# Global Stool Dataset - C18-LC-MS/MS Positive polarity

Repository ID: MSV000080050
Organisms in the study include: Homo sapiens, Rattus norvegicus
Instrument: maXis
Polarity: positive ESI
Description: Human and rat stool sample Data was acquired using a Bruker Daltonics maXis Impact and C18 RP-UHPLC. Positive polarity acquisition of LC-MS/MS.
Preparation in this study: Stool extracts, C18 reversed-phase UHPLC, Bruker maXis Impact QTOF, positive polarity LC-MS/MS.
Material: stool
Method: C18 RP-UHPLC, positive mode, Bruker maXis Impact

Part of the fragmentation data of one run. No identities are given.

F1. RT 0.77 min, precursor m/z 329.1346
    132.0804:55
    141.1010:64
    160.0757:97
    167.1157:41
    178.0865:74
    184.0712:51
    186.0932:49
    186.1231:71
    196.0961:100
    197.1284:47
    198.1158:45
    210.0728:42
    219.1277:42
    224.0903:72
    227.1039:42
    242.1071:41
    265.1222:40
    311.1259:59

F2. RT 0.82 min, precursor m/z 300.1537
    107.0613:8
    108.0681:23
    120.0798:6
    140.0697:7
    156.0997:7
    159.0789:9
    169.0620:7
    185.0819:54
    185.1650:6
    186.0891:100
    187.0949:9
    204.0324:15
    213.0856:14
    219.0425:6
    221.0577:61
    223.0549:16
    253.1518:7
    300.1569:15

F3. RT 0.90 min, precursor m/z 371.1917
    110.0701:22
    130.0491:14
    136.0760:10
    139.0398:9
    146.0611:13
    176.0743:9
    182.0850:11
    197.1266:9
    200.1030:17
    207.0840:9
    222.1132:13
    223.1452:10
    253.1155:12
    325.1559:12
    352.1888:10
    354.1040:9
    369.1587:9
    371.1905:100

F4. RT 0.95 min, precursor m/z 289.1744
    101.0575:24
    114.0921:10
    120.0804:11
    123.0446:10
    128.0671:10
    132.1019:11
    143.1184:20
    145.0747:10
    148.0754:11
    152.0712:13
    171.1110:12
    173.1022:11
    189.1232:24
    214.0859:13
    229.1000:10
    271.1683:9
    275.1123:12
    289.1740:100

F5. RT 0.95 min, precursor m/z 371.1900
    128.0694:7
    130.0476:12
    136.0755:7
    139.0563:7
    143.0829:9
    146.0910:12
    175.1182:8
    182.0894:8
    187.1094:9
    194.1277:7
    200.0993:11
    209.1256:7
    242.1087:11
    250.1185:9
    253.1198:10
    289.1556:8
    353.1835:11
    371.1922:100

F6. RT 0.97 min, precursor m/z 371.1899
    120.0801:25
    129.1047:9
    130.0465:18
    130.0844:12
    146.0918:13
    148.0650:10
    151.0533:10
    162.0558:14
    166.0878:15
    167.0835:9
    200.0995:14
    212.1061:12
    217.0544:9
    242.1113:17
    311.1563:12
    353.1816:15
    369.1999:12
    371.1911:100

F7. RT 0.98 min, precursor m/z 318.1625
    102.0551:33
    110.0702:25
    128.1064:27
    129.1039:25
    132.0997:29
    141.0635:56
    141.0992:26
    143.1168:28
    146.0611:31
    159.0754:52
    166.0834:24
    170.0210:25
    173.1280:82
    190.0839:100
    211.0840:56
    215.0569:25
    218.0883:25
    316.1463:29

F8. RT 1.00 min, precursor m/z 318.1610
    124.0400:34
    124.0792:32
    129.1035:34
    136.0735:37
    139.0888:33
    141.0648:89
    159.0802:44
    173.1297:75
    179.0777:35
    188.0686:39
    189.1257:37
    190.0851:100
    196.0913:33
    197.1266:55
    202.0850:32
    206.1021:37
    247.1290:46
    316.1585:42

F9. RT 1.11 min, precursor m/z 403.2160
    129.1026:42
    132.0992:28
    146.0617:26
    150.0548:32
    155.1134:21
    157.1335:26
    169.0969:21
    171.1121:21
    173.0911:37
    173.1247:26
    187.1074:23
    187.1385:29
    188.0712:100
    201.0912:23
    228.1082:21
    230.1240:23
    231.1679:25
    257.1439:26

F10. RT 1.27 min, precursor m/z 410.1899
    114.1020:22
    120.0786:37
    121.0829:15
    136.0745:100
    137.0790:16
    181.1033:15
    183.1133:28
    188.0675:16
    192.0635:17
    201.1234:26
    202.0826:22
    209.0994:15
    215.1385:18
    225.1280:16
    231.1072:15
    247.1345:15
    249.1578:31
    295.1085:16

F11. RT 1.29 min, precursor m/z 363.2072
    120.0835:31
    136.0751:100
    140.0682:50
    141.0643:37
    150.0900:71
    152.1056:58
    164.0654:32
    166.1208:39
    168.0997:40
    182.1163:47
    186.1121:91
    194.0764:47
    200.1256:90
    203.1039:54
    215.1447:32
    248.1297:37
    259.0670:61
    309.1779:49

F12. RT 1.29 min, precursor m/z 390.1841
    102.0534:81
    118.0659:39
    129.0628:60
    129.1011:43
    132.1015:100
    141.0622:48
    167.0816:51
    188.0689:48
    195.0737:39
    197.1290:39
    206.0757:38
    217.1324:37
    231.0950:63
    243.1324:41
    258.1060:48
    327.1640:36
    388.1355:40
    388.1709:39

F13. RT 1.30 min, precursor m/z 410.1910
    120.0791:52
    129.1006:24
    136.0759:100
    138.0925:23
    150.0530:20
    155.1124:21
    165.0549:19
    166.0896:19
    176.0727:25
    176.1093:21
    182.0844:18
    183.1154:33
    201.1231:28
    211.1068:19
    213.0968:21
    213.1246:20
    249.1536:21
    408.1372:21

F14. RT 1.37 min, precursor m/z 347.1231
    110.0715:30
    130.0513:25
    136.0750:62
    137.0780:21
    158.0893:21
    167.0806:100
    168.0816:23
    183.1072:45
    185.0873:27
    186.1086:22
    187.1115:26
    201.1255:26
    216.0620:26
    219.1130:21
    229.1133:38
    285.0785:21
    345.1662:24
    347.1259:23

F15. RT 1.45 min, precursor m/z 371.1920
    110.0618:13
    129.1034:14
    130.0821:9
    136.0729:15
    147.0754:14
    162.0656:12
    182.0920:9
    186.1212:11
    187.1047:12
    199.1805:14
    210.0880:10
    242.1114:10
    270.1306:10
    271.1432:11
    282.1344:10
    310.1083:13
    353.1816:13
    371.1914:100

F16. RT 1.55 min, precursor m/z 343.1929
    116.0689:100
    123.0506:65
    128.0706:54
    129.1002:61
    155.1209:55
    200.1339:77
    214.1043:54
    219.0339:52
    223.1139:59
    232.0909:58
    245.1161:53
    253.1069:55
    254.1072:68
    255.1498:53
    264.0733:55
    269.1159:55
    309.1487:69
    341.1778:98

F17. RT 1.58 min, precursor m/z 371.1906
    110.0699:7
    129.1041:15
    136.0732:13
    146.0541:8
    156.1027:7
    158.0863:7
    178.0907:11
    182.0865:7
    187.1042:10
    189.0739:7
    195.1479:11
    199.1749:13
    208.0988:7
    227.1768:9
    285.1505:8
    353.1789:12
    369.1873:8
    371.1916:100

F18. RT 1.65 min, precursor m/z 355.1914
    129.0983:35
    133.0751:28
    136.0762:44
    153.0502:37
    176.0726:23
    187.1057:25
    198.1229:35
    204.0418:29
    207.1160:36
    208.1281:26
    210.1216:23
    236.1257:44
    240.1235:26
    249.0480:23
    295.1703:32
    308.1470:27
    353.1798:27
    355.1916:100

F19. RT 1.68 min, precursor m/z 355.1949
    110.0721:30
    120.0814:25
    138.0939:22
    146.0966:19
    152.0717:24
    154.0470:19
    159.0895:18
    162.1234:19
    174.0863:25
    227.1098:21
    230.0745:18
    236.1236:24
    237.1213:23
    239.1092:23
    240.1207:20
    277.1436:18
    281.1629:19
    355.1912:100

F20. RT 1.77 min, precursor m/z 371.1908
    110.0693:10
    146.0985:7
    148.0625:6
    197.1629:6
    199.1844:10
    222.1151:6
    224.1084:8
    229.0676:6
    229.1551:6
    268.1245:9
    271.1386:7
    284.1377:6
    311.1276:7
    325.1703:7
    353.1781:9
    369.1907:7
    369.1975:7
    371.1918:100

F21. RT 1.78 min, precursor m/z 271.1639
    91.0537:17
    110.0589:23
    110.0732:25
    129.1048:24
    136.0762:26
    143.0458:20
    154.0871:18
    158.0963:18
    162.0917:19
    167.0665:24
    178.0860:19
    180.0977:19
    225.1678:18
    226.0887:17
    227.0630:22
    234.1142:17
    253.1572:17
    271.1636:100

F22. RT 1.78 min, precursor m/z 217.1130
    100.0214:12
    103.0558:15
    115.0574:9
    121.0914:11
    127.0591:10
    129.0995:9
    131.0666:10
    135.0446:9
    135.0723:16
    136.0352:9
    144.0796:100
    145.0835:21
    146.0882:9
    153.1435:9
    155.0592:15
    159.0920:14
    162.0520:9
    171.0914:9

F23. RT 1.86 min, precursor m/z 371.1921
    129.0994:9
    136.0749:23
    148.0624:8
    150.0565:9
    156.0773:8
    168.0639:8
    190.0855:9
    193.1058:9
    197.1298:8
    207.0706:9
    208.1027:11
    254.1304:10
    269.1510:8
    284.1076:9
    298.1657:8
    353.1783:8
    369.1966:9
    371.1901:100

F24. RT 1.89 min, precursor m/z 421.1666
    120.0808:28
    130.0657:19
    131.0667:17
    136.0753:37
    159.0922:20
    167.0804:27
    170.0939:15
    187.1049:20
    212.0557:16
    239.0794:15
    247.0620:15
    251.1011:16
    300.0938:15
    331.1489:15
    339.1938:19
    347.1251:24
    355.1979:15
    421.1664:100

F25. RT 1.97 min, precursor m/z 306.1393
    110.0714:34
    118.0672:34
    122.0613:27
    132.0792:26
    144.0786:24
    146.0581:30
    147.0414:24
    152.0719:24
    159.0897:23
    162.0893:23
    170.0993:25
    188.0693:100
    190.0820:29
    207.1017:24
    217.0952:24
    228.0589:30
    304.1182:29
    304.1661:26

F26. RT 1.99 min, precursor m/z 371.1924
    105.0735:15
    129.1021:32
    136.0763:25
    138.0556:19
    144.1036:14
    146.0950:15
    156.0765:18
    164.1060:14
    197.1662:26
    199.1811:22
    203.0817:15
    206.1066:15
    223.1120:23
    224.1082:15
    369.1460:14
    369.1829:15
    369.2228:16
    371.1950:100

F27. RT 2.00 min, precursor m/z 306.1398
    105.0308:19
    107.0527:20
    114.0575:24
    120.0816:21
    136.0740:21
    159.0953:26
    162.0554:26
    163.0912:28
    163.1235:20
    172.0747:20
    188.0689:100
    188.1077:27
    206.0748:21
    206.1180:19
    231.0676:19
    270.1094:19
    275.1125:23
    304.1512:21

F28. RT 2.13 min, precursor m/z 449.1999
    110.0714:12
    116.0701:13
    120.0806:16
    129.1052:12
    144.0836:12
    152.0710:14
    170.0620:13
    173.0893:13
    173.1249:18
    183.0775:11
    208.0578:16
    209.1257:13
    219.1285:16
    229.1082:15
    267.1354:11
    433.1839:12
    447.1665:16
    449.1978:100

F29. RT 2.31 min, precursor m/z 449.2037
    110.0731:12
    136.0771:16
    166.0915:9
    173.0894:9
    175.0901:10
    185.1623:9
    186.0848:9
    187.1100:11
    188.0677:9
    199.0793:8
    201.1251:10
    203.1025:20
    213.0743:13
    228.1191:9
    312.1201:9
    402.1355:9
    447.1944:9
    449.2013:100

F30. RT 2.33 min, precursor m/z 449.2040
    110.0754:22
    120.0818:15
    128.1052:13
    129.1031:13
    137.0245:14
    157.0771:13
    173.1283:18
    185.0908:13
    187.0813:13
    195.1158:12
    197.1257:19
    199.0862:13
    201.1210:19
    230.1183:13
    294.1367:13
    333.1151:13
    402.1998:15
    449.2007:100

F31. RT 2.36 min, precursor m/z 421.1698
    120.0799:19
    129.0679:11
    136.0762:24
    151.0776:13
    159.0719:15
    166.0882:14
    167.0804:14
    171.1151:15
    187.0687:17
    225.0687:13
    239.1528:13
    245.1055:12
    269.1222:13
    281.1237:13
    361.1385:18
    403.1659:14
    419.1732:12
    421.1699:100

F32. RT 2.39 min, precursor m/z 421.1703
    102.0550:20
    130.0737:22
    136.0777:33
    159.0754:25
    163.0376:21
    182.0839:17
    187.0731:17
    195.0823:20
    209.1184:18
    214.1052:23
    219.1152:29
    223.1040:20
    237.1256:17
    248.1202:17
    305.1562:17
    403.1624:28
    404.1660:17
    421.1705:100

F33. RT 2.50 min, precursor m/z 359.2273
    101.0723:21
    102.0535:23
    132.0793:22
    136.0751:24
    138.0898:37
    156.1008:48
    182.1306:18
    183.1121:77
    184.1157:31
    188.0739:18
    196.1414:58
    197.1270:51
    201.1230:100
    214.1532:19
    215.1384:33
    227.1055:17
    262.1193:20
    357.1422:19

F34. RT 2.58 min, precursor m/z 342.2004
    98.0985:55
    110.0697:100
    122.0642:62
    124.0396:52
    136.0753:58
    138.0898:60
    152.0700:55
    154.0831:59
    155.1158:89
    157.0578:76
    179.0776:78
    194.0975:49
    200.1382:85
    223.1091:65
    224.0887:50
    323.1627:62
    340.1513:53
    340.1813:56

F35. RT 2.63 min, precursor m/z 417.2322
    102.0539:37
    110.0711:39
    127.0331:37
    136.0743:85
    143.1178:84
    159.0870:52
    170.0583:36
    176.0851:36
    183.0886:38
    187.0673:40
    201.1227:100
    204.0995:54
    215.1384:54
    229.1202:48
    286.1352:56
    300.1711:39
    373.1377:36
    415.2079:43

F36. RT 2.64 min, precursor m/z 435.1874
    133.0730:35
    136.0776:59
    159.0919:34
    161.0704:37
    163.0869:39
    164.0717:33
    171.1497:30
    175.0676:47
    187.1109:44
    195.0761:100
    207.0535:30
    223.0724:92
    302.1306:33
    307.1235:41
    321.1787:66
    391.1875:33
    417.2019:32
    433.1795:31

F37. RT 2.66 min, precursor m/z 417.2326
    110.0706:31
    129.1013:46
    130.0875:34
    136.0750:100
    141.0644:41
    141.1014:31
    159.0894:47
    186.0890:31
    187.0875:48
    201.1217:46
    215.1017:29
    215.1355:36
    227.1029:28
    229.1169:37
    237.1258:30
    243.1294:30
    300.1589:28
    415.1960:44

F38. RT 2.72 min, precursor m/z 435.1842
    120.0814:57
    128.0843:34
    129.1008:45
    136.0760:36
    161.0709:35
    163.0872:35
    167.0811:41
    187.1091:50
    187.1446:39
    188.0726:35
    195.0751:100
    223.0703:69
    227.0736:36
    245.1121:43
    263.1140:38
    398.1660:39
    417.1747:44
    435.1852:82

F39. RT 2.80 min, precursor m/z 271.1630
    110.0724:30
    128.1087:20
    129.0982:22
    136.0720:55
    147.0477:24
    151.1251:20
    154.0642:20
    154.0844:39
    161.0630:20
    163.0500:21
    174.0905:22
    181.0471:22
    188.0698:20
    193.1056:22
    205.1294:20
    225.1163:21
    225.1586:43
    271.1646:100

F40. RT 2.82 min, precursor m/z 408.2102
    110.0686:15
    120.0805:100
    121.0807:17
    129.1025:24
    136.0738:30
    148.0592:21
    155.1181:13
    165.0525:12
    181.0499:11
    183.1115:15
    200.1360:39
    204.0995:12
    233.1613:59
    254.0837:12
    261.1206:12
    289.1139:12
    307.1252:16
    406.1837:23

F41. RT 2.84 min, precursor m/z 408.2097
    110.0690:7
    112.0897:7
    120.0795:100
    121.0815:11
    129.1023:15
    130.0851:13
    136.0746:21
    146.0552:8
    148.0591:16
    150.0933:8
    155.1186:13
    200.1366:15
    233.1625:36
    234.1678:10
    261.1443:18
    406.1439:8
    406.1837:12
    408.2082:10

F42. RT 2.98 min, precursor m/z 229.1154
    108.0478:11
    120.0740:12
    129.0671:14
    129.0963:15
    130.0641:29
    141.0198:12
    143.0708:95
    144.0790:19
    146.0571:17
    154.0652:18
    156.0783:15
    156.1086:11
    158.0946:100
    159.0299:24
    167.0716:13
    168.0797:38
    183.0921:26
    214.0787:11

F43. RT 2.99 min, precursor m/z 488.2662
    102.0549:40
    120.0844:44
    132.0961:45
    136.0732:50
    143.1156:77
    162.0554:62
    171.1120:56
    173.0592:56
    187.1086:50
    197.1278:58
    200.1362:45
    203.1010:48
    215.1367:100
    223.0711:43
    231.0956:62
    245.1174:59
    247.1262:41
    258.1069:42

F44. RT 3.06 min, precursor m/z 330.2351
    110.0710:11
    118.0891:9
    119.0496:30
    120.0788:18
    136.0737:100
    137.0751:9
    154.1185:9
    170.1149:12
    171.1413:8
    172.1321:20
    173.1369:8
    185.1615:43
    215.1379:9
    216.1344:10
    217.1535:10
    223.0731:10
    251.1362:8
    270.0698:8

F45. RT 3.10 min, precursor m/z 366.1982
    101.0693:13
    110.0701:9
    119.0486:10
    120.0808:9
    128.1046:27
    129.1024:16
    136.0743:85
    137.0773:9
    152.0691:14
    166.0822:10
    173.1265:100
    174.1281:11
    180.0998:16
    201.1245:13
    207.1116:21
    221.1276:16
    235.1112:8
    364.1768:11

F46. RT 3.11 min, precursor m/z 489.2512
    102.0558:47
    129.1004:51
    132.0991:58
    136.0743:51
    143.1153:45
    167.0802:53
    186.1118:68
    197.1281:58
    199.1070:40
    200.1365:69
    213.0850:67
    215.1351:85
    228.1312:69
    231.0945:79
    231.1654:53
    243.1332:94
    258.1062:60
    259.0907:100

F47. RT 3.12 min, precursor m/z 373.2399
    120.0795:26
    129.0648:31
    129.0992:21
    136.0730:20
    152.1039:28
    181.0990:18
    181.1305:19
    194.0791:18
    196.1407:60
    197.1254:31
    214.1032:33
    214.1532:22
    230.1066:19
    233.1630:100
    282.1145:21
    355.2268:21
    371.1410:21
    371.2141:32

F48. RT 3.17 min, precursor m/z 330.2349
    120.0801:12
    123.0457:8
    132.1007:20
    146.0586:9
    166.0869:8
    170.1192:8
    171.1462:100
    172.1484:16
    173.1264:16
    185.1595:11
    188.0667:11
    199.1410:13
    201.1181:9
    223.1533:10
    231.1669:34
    233.1236:10
    268.1279:8
    284.1250:12

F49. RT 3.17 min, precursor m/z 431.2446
    120.0792:36
    129.1008:65
    132.0978:33
    136.0760:27
    143.1169:65
    157.1331:44
    171.1106:52
    173.1274:48
    183.1102:61
    185.1632:44
    187.1436:55
    197.1270:37
    201.1219:100
    215.1348:56
    229.1156:58
    243.1282:48
    300.1450:35
    429.1828:33

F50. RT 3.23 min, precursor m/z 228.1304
    127.0505:4
    154.0627:43
    155.0640:7
    181.0735:100
    182.0764:19
    199.0834:56
    200.0858:8
    209.0667:4

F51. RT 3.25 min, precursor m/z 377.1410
    138.0898:4
    170.1146:6
    172.0838:16
    198.0643:8
    200.0789:6
    216.0727:8
    233.1622:4
    243.0841:100
    244.0874:16
    359.1362:7
    377.1415:33

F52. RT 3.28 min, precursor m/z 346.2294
    101.0704:9
    119.0780:4
    120.0778:7
    124.1118:4
    129.1014:7
    136.0753:7
    142.1208:25
    143.1180:7
    168.1362:5
    169.1316:9
    186.1461:28
    187.1412:100
    188.1467:10
    215.1369:4
    249.1205:6
    312.0888:4
    344.1460:4

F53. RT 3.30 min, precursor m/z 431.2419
    120.0794:85
    129.1012:37
    143.1174:64
    159.0860:50
    170.0588:50
    173.1264:56
    187.0853:35
    197.1277:74
    201.1189:57
    210.0862:34
    215.1389:50
    227.1521:42
    229.1151:42
    229.1514:100
    230.1471:36
    243.1293:99
    271.1420:35
    272.1714:42

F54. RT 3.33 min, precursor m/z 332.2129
    128.1060:14
    173.1257:100
    174.1287:11

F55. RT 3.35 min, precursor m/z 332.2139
    105.0648:5
    128.1043:18
    173.1259:100
    174.1299:11
    233.1232:8

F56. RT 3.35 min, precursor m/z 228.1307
    127.0495:5
    154.0625:52
    155.0620:11
    181.0732:100
    182.0760:20
    199.0830:54
    200.0859:7

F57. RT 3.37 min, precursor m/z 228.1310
    153.0544:4
    154.0629:48
    155.0626:16
    181.0733:100
    182.0762:20
    199.0835:68
    200.0864:11

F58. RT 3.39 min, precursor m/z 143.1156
    66.9984:6
    100.9287:5
    101.0382:26
    101.0566:9
    102.0316:6
    104.8786:4
    119.0444:12
    122.0306:8
    126.0887:7
    128.0471:100
    129.0443:16
    130.0340:4

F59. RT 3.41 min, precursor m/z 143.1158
    101.0380:5
    117.0554:6
    119.0480:9
    128.0478:100
    129.0440:15
    130.0429:7

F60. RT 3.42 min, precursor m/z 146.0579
    101.0376:13
    128.0478:100
    129.0470:15
    146.0577:23

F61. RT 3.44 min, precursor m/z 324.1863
    101.0575:5
    120.0786:7
    126.0882:8
    130.0624:6
    135.0883:12
    150.0523:5
    162.0556:6
    162.0857:5
    163.0827:75
    164.0858:9
    166.0816:7
    167.0722:6
    181.0942:100
    182.0955:15
    207.1089:8
    223.1390:6
    322.1381:5
    322.1881:6

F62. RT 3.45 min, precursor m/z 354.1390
    130.0630:76
    134.0573:38
    136.0732:18
    150.0521:99
    152.0674:100
    159.0868:17
    163.0834:51
    181.0933:16
    207.0722:20
    225.0825:37
    249.0971:34
    263.1105:22
    267.1073:21
    275.1132:33
    279.1086:25
    281.1229:37
    292.1400:17
    293.1242:24

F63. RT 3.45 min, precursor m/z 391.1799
    120.0788:8
    136.0728:11
    159.0904:5
    159.1081:5
    163.0361:4
    164.0659:3
    166.0807:4
    173.0693:5
    188.0661:5
    245.1237:7
    246.0974:4
    247.1366:4
    273.1184:64
    274.1235:9
    291.1278:16
    292.1279:5
    293.1441:4
    391.1798:100

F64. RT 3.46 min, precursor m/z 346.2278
    101.0692:11
    120.0768:9
    129.0995:5
    142.1191:17
    143.1142:12
    187.1399:100
    188.1444:7
    244.0968:5
    245.1840:10
    249.1199:12
    256.0892:4
    344.1382:6

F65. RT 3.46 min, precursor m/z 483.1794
    120.0789:19
    130.0632:20
    150.0520:100
    152.0666:22
    159.0889:22
    159.1100:12
    164.0665:12
    166.0840:10
    181.0901:14
    249.0959:13
    263.1139:12
    281.1222:41
    282.1225:21
    290.1224:11
    301.0908:13
    317.1078:32
    318.1121:16
    334.1322:18

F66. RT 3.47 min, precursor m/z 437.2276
    95.0613:16
    110.0685:17
    116.0717:16
    120.0789:74
    126.0899:23
    146.0573:16
    148.0697:18
    166.0817:27
    177.0978:70
    178.1002:18
    203.0932:17
    212.0964:16
    221.1216:18
    259.1420:16
    269.1104:19
    435.1731:19
    435.2009:20
    437.2282:100

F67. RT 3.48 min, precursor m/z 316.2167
    91.0546:10
    129.0988:13
    130.0611:12
    132.0978:17
    139.0324:11
    144.0794:15
    146.0569:32
    150.0539:13
    156.0745:9
    157.1301:100
    159.0887:13
    170.0578:13
    185.1248:12
    186.1248:10
    188.0663:80
    188.1032:10
    189.0696:11
    203.1365:13

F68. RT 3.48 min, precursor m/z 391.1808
    110.0692:10
    120.0774:10
    129.0977:7
    132.0759:10
    136.0725:49
    159.1077:19
    164.0682:6
    170.0553:7
    173.0673:13
    188.0661:24
    210.0704:8
    235.1412:10
    245.1203:8
    246.0891:8
    273.1173:53
    274.1171:8
    291.1263:28
    391.1808:100

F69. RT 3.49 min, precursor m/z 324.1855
    120.0789:9
    121.0730:5
    122.0584:6
    123.0575:5
    126.0889:8
    133.0751:6
    135.0886:11
    139.0820:5
    146.0888:6
    151.0566:7
    163.0828:78
    164.0852:10
    166.0838:6
    180.0966:7
    181.0939:100
    182.0963:12
    184.1053:5
    259.0890:5

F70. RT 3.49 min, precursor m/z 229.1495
    91.0504:15
    105.0681:11
    120.0858:10
    121.0967:11
    128.0546:10
    131.0831:10
    133.0995:26
    135.1151:12
    147.1118:20
    151.1119:20
    154.0617:68
    155.0634:19
    163.1074:19
    181.0712:100
    182.0769:33
    194.1152:11
    199.0833:51
    200.0847:14

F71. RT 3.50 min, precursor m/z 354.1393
    130.0633:85
    134.0578:37
    150.0525:87
    152.0680:100
    159.0891:17
    163.0834:58
    181.0929:16
    207.0721:25
    225.0825:41
    249.0972:39
    263.1132:16
    267.1079:19
    275.1129:29
    279.1074:22
    280.1161:12
    281.1232:36
    292.1389:15
    293.1235:20

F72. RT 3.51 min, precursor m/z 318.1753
    120.0771:15
    132.1001:9
    136.0737:20
    144.0785:13
    146.0566:32
    150.0551:14
    157.1303:59
    158.1352:18
    164.0661:22
    170.0543:12
    180.0974:13
    185.1274:9
    188.0683:100
    189.0687:16
    190.0951:11
    205.0903:14
    228.0985:12
    316.1554:10

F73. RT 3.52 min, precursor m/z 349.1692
    120.0770:10
    136.0724:12
    146.0947:11
    149.0680:9
    151.0782:9
    152.0695:9
    157.0830:9
    170.0574:8
    186.1185:10
    196.1044:10
    203.1112:10
    249.1173:67
    284.1317:9
    291.0834:11
    292.0847:8
    306.0878:8
    314.1440:8
    349.1687:100

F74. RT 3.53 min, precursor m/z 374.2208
    102.0537:17
    113.0684:9
    129.0633:13
    132.0992:36
    137.0681:12
    141.0628:10
    146.0591:8
    152.1047:14
    155.0783:27
    157.1310:8
    170.1139:13
    197.1244:79
    198.1276:10
    215.1353:100
    216.1355:12
    242.1451:15
    243.1289:22
    268.1608:26
